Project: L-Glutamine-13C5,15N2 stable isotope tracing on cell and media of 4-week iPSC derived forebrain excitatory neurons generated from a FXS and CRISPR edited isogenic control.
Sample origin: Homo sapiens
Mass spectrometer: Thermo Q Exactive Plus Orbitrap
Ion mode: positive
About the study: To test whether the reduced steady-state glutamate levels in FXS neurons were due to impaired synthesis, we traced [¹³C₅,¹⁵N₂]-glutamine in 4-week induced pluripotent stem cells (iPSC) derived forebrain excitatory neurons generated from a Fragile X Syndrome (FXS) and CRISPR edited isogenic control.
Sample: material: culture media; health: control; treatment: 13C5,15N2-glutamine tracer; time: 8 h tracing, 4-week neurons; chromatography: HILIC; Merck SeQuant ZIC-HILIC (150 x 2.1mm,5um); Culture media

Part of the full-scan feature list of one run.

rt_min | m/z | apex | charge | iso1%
4.81 | 118.065 | 1.9e6 | 1 | 10
4.81 | 86.061 | 1.0e6 | - | -
4.84 | 171.149 | 3.2e6 | - | -
4.86 | 330.060 | 1.6e7 | 1 | 10
4.88 | 137.046 | 4.2e6 | 1 | 6
4.88 | 72.081 | 1.6e6 | - | -
4.93 | 72.081 | 1.7e6 | - | -
4.96 | 86.097 | 3.7e6 | - | -
4.96 | 112.051 | 3.3e6 | 1 | 5
4.96 | 113.108 | 2.1e6 | - | -
4.96 | 79.022 | 1.4e6 | - | -
4.98 | 88.076 | 6.1e6 | 1 | 5
4.98 | 139.098 | 3.6e6 | 1 | 6
5.03 | 568.159 | 3.5e6 | 1 | 21
5.05 | 116.071 | 3.0e6 | - | -
5.05 | 327.206 | 9.2e5 | - | -
5.10 | 110.072 | 3.4e6 | - | -
5.10 | 104.107 | 2.5e6 | - | -
5.12 | 113.108 | 2.3e6 | 1 | 9
5.15 | 239.118 | 1.9e6 | - | -
5.15 | 72.081 | 1.6e6 | - | -
5.17 | 74.097 | 5.9e6 | - | -
5.22 | 200.176 | 1.3e6 | - | -
5.24 | 132.102 | 4.7e7 | 1 | 7
5.24 | 199.084 | 1.0e6 | - | -
5.29 | 239.118 | 4.4e6 | - | -
5.29 | 239.130 | 1.3e6 | - | -
5.31 | 118.087 | 2.2e6 | - | -
5.36 | 206.130 | 9.3e5 | - | -
5.38 | 110.072 | 5.9e6 | 1 | 7
5.38 | 87.100 | 1.1e6 | - | -
5.41 | 198.087 | 9.3e7 | 1 | 9
5.41 | 118.087 | 7.0e6 | - | -
5.41 | 88.076 | 4.2e6 | - | -
5.41 | 436.186 | 3.3e6 | 1 | 17
5.41 | 156.077 | 2.0e6 | - | -
5.41 | 239.082 | 1.9e6 | - | -
5.41 | 239.133 | 1.3e6 | - | -
5.41 | 83.061 | 1.2e6 | - | -
5.41 | 239.137 | 9.2e5 | - | -
